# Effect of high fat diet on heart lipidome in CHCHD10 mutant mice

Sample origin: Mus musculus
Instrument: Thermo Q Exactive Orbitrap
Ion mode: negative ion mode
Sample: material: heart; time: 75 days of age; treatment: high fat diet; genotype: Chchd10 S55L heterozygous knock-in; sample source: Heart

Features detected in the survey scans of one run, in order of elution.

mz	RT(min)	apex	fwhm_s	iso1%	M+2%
915.4800	12.56	6.6e4	12	51	19
852.4815	12.58	1.5e5	15	50	-
920.4693	12.58	7.6e4	15	53	-
872.5468	12.68	1.1e5	26	54	-
869.5356	12.68	1.0e5	12	58	16
470.1986	12.70	8.5e4	12	28	-
383.1902	12.70	8.3e4	10	17	-
538.1860	12.70	5.9e4	12	36	-
236.1057	12.70	5.8e4	20	-	-
402.1640	12.70	5.4e4	12	27	31
461.1454	12.70	5.3e4	10	-	-
265.1484	12.70	5.0e4	33	-	-
856.5148	12.75	1.0e5	20	-	-
949.5085	12.75	9.3e4	11	59	17
634.8826	12.75	6.5e4	15	44	28
870.5887	12.75	5.6e4	11	56	17
473.2834	12.75	4.9e4	15	38	-
283.2647	12.77	1.6e5	14	20	-
650.9504	12.77	5.1e4	29	-	-
618.4784	12.79	3.0e5	12	41	8
817.5045	12.79	5.8e4	12	56	-
806.5362	12.79	5.5e4	12	44	-
1370.7822	12.87	2.3e5	12	71	33
846.5888	12.87	6.5e4	11	55	14
574.4521	12.89	6.6e4	11	35	-
795.5201	12.91	1.6e5	12	52	17
806.5000	12.97	3.2e5	15	48	15
922.5627	13.05	4.4e5	12	63	20
990.5499	13.05	8.5e4	12	52	17
887.5078	13.08	7.9e4	12	61	15
819.5201	13.10	6.2e5	14	53	16
857.5204	13.14	3.2e5	12	49	15
947.5054	13.14	7.3e4	16	57	-
717.4729	13.14	5.3e4	12	40	-
925.5236	13.16	3.0e5	16	52	-
845.5364	13.16	6.6e4	11	61	-
633.4087	13.22	6.1e4	11	-	-
1167.7031	13.24	2.1e5	14	67	27
660.4279	13.24	1.9e5	11	37	10
848.5467	13.26	3.3e5	14	53	16
798.5311	13.26	8.3e4	15	47	21
916.5344	13.28	6.5e4	12	49	17
634.4120	13.30	2.3e5	11	35	8
607.3931	13.30	6.2e4	12	34	36
907.5381	13.30	5.5e4	14	58	21
1151.7084	13.32	4.6e5	12	69	25
1219.6948	13.32	7.6e4	12	68	26
925.4787	13.32	5.0e4	11	102	-
784.4941	13.40	2.6e5	12	52	16
793.5045	13.40	6.1e4	14	49	-
917.4826	13.40	5.7e4	14	86	-
852.4821	13.40	5.1e4	11	52	-
782.5365	13.42	6.0e4	14	48	-
856.5154	13.47	9.5e4	15	-	-
782.4999	13.49	5.3e4	14	41	-
951.5383	13.53	7.0e4	18	55	19
822.5318	13.55	4.9e5	13	50	-
821.5356	13.55	1.6e5	15	-	-
890.5198	13.55	8.1e4	15	53	-
1193.7185	13.55	7.2e4	12	69	25
1177.7232	13.61	2.7e5	13	65	26
863.5074	13.61	6.3e4	12	-	-
795.5197	13.63	4.9e5	12	54	16
1474.8293	13.65	1.5e5	15	86	40
892.5337	13.67	1.2e5	13	44	16
652.4570	13.67	8.0e4	13	39	-
904.5129	13.67	6.8e4	14	57	25
841.5361	13.67	6.8e4	12	55	-
966.5492	13.69	2.7e5	13	59	17
915.5520	13.69	1.6e5	13	52	18
1034.5364	13.69	9.6e4	12	55	22
983.5381	13.69	8.2e4	11	46	14
888.5337	13.69	7.0e4	13	68	-
901.5449	13.77	5.9e5	12	54	16
969.5333	13.77	6.9e4	11	58	26
557.4579	13.77	5.9e4	16	41	-
745.5038	13.79	4.6e5	11	49	13
837.4910	13.79	1.8e5	11	41	16
949.5075	13.79	1.5e5	12	54	-
854.4811	13.79	8.4e4	12	-	-
905.4785	13.79	7.3e4	10	36	-
966.4967	13.79	6.6e4	12	78	40
1017.4959	13.79	5.6e4	12	67	-
813.4918	13.79	5.1e4	12	43	-
834.5090	13.85	2.1e5	12	52	15
924.5774	13.85	1.1e5	12	52	15
787.5234	13.85	9.1e4	13	63	-
719.5357	13.87	5.1e5	13	42	11
736.5259	13.87	5.4e4	12	41	-
743.4895	13.93	7.3e4	13	40	-
722.4990	13.93	6.4e4	13	35	16
916.5324	13.95	1.0e5	17	65	-
907.5360	13.97	3.0e5	13	58	20
632.4942	13.99	4.8e4	11	31	-
975.4801	14.01	9.7e4	11	60	-
901.4770	14.01	9.2e4	13	64	21
969.4634	14.01	8.1e4	11	56	24
923.4659	14.01	5.3e4	10	-	-
856.4963	14.03	3.9e5	12	47	13
907.4940	14.03	2.9e5	11	47	15
760.4930	14.03	2.3e5	14	50	-
924.4833	14.03	1.3e5	11	50	10
855.4776	14.03	7.3e4	12	-	-
992.4695	14.03	6.4e4	11	53	22
897.4666	14.03	6.3e4	11	59	-
941.4738	14.03	5.5e4	12	46	-
869.4924	14.05	5.7e4	10	51	-
588.4669	14.07	3.6e5	14	38	-
829.4795	14.07	1.5e5	12	51	35
723.4615	14.07	5.6e4	11	46	-
891.4794	14.09	9.9e4	14	-	-
871.5504	14.11	4.9e4	12	-	-
828.4807	14.13	1.1e5	13	-	-
830.5277	14.13	4.9e4	12	43	-
813.5383	14.15	2.2e5	14	-	-
762.5402	14.17	1.5e5	11	42	-
1017.4939	14.17	6.8e4	19	70	-
798.5296	14.19	3.4e5	15	52	16
1078.5229	14.19	2.5e5	16	56	-
1000.5044	14.19	1.1e5	16	-	-
1095.5124	14.19	1.1e5	19	-	-
950.5152	14.19	7.9e4	9	-	-
1088.4793	14.19	6.9e4	15	-	-
1146.5117	14.19	6.3e4	17	-	-
735.5217	14.19	5.9e4	11	-	-
1044.5116	14.19	5.7e4	10	-	-
959.5368	14.21	6.1e5	16	53	19
1027.5242	14.21	2.8e5	19	-	-
867.5344	14.21	1.5e5	14	36	-
685.5246	14.21	7.3e4	13	31	-
786.5065	14.21	6.9e4	12	61	-
935.5214	14.21	6.8e4	14	-	-
1029.5328	14.21	6.1e4	13	-	-
1575.1075	14.23	4.9e4	13	136	-
814.5384	14.25	3.4e5	14	49	15
994.5215	14.25	1.8e5	12	56	-
1020.4927	14.25	1.2e5	13	88	-
1001.5109	14.25	8.7e4	12	64	-
1094.4953	14.25	8.0e4	16	-	-
975.5149	14.25	5.5e4	16	-	-
473.2819	14.25	5.2e4	8	-	-
926.5319	14.27	3.7e5	12	54	22
958.5220	14.27	3.4e5	14	-	-
1004.5184	14.27	3.1e5	15	67	25
932.5200	14.27	3.1e5	16	68	46
1026.5087	14.27	1.7e5	15	-	-
1022.4905	14.27	1.5e5	13	59	-
218.6425	14.27	1.1e5	14	-	-
1090.4803	14.27	8.6e4	15	-	-
1015.6396	14.27	7.8e4	14	58	-
918.5879	14.27	5.9e4	16	70	-
1133.4756	14.27	5.3e4	15	67	-
1072.5050	14.29	1.9e5	16	75	-
1028.5306	14.29	1.3e5	19	-	-
988.5397	14.29	1.2e5	15	91	47
949.5068	14.29	1.0e5	22	-	-
749.5442	14.29	9.2e4	12	55	-
1140.4936	14.29	8.7e4	16	70	-
1080.5383	14.29	7.9e4	8	-	-
1096.5157	14.29	7.4e4	23	-	-
976.5296	14.31	1.3e5	20	51	-
309.1705	14.31	5.9e4	10	-	-
294.1787	14.31	5.3e4	22	-	-
854.4968	14.33	1.2e5	15	50	-
1089.4909	14.33	7.6e4	20	-	-
1091.4833	14.33	5.0e4	19	87	-
632.4929	14.34	2.7e5	14	35	-
948.4966	14.34	6.3e4	16	-	-
734.4766	14.36	2.0e5	12	39	-
795.5169	14.36	1.5e5	14	49	-
1062.5003	14.36	8.4e4	23	-	-
922.4847	14.36	6.1e4	15	-	-
880.5082	14.36	5.4e4	19	-	-
861.5323	14.38	8.3e4	13	-	-
1130.4806	14.38	5.1e4	7	-	-
987.4780	14.40	1.2e5	12	59	21
915.4780	14.40	1.2e5	12	66	57
1061.4882	14.42	1.2e5	21	-	-
957.4425	14.42	5.9e4	11	-	-
998.4468	14.42	5.5e4	8	58	74
824.5454	14.44	5.9e5	26	51	-
942.4959	14.44	4.1e5	13	53	18
993.4938	14.44	3.2e5	12	52	15
1010.4812	14.44	1.3e5	14	57	-
977.4765	14.44	7.0e4	12	68	-
1055.4613	14.44	6.7e4	14	74	-
1078.4665	14.44	4.9e4	12	83	-
793.5024	14.46	2.6e5	12	53	-
736.4930	14.46	2.1e5	12	55	13
1009.4749	14.46	7.2e4	21	-	-
1213.7434	14.46	6.2e4	12	56	-
763.5084	14.46	5.5e4	18	46	-
878.4964	14.50	1.3e5	12	58	-
1165.7212	14.50	1.2e5	11	-	-
826.5536	14.50	1.1e5	22	-	-
895.4850	14.50	7.5e4	13	-	-
265.1477	14.50	5.1e4	35	-	-
1051.4489	14.52	5.1e4	19	-	-
1081.4809	14.54	8.4e4	13	60	28
1035.4839	14.54	8.4e4	13	-	-
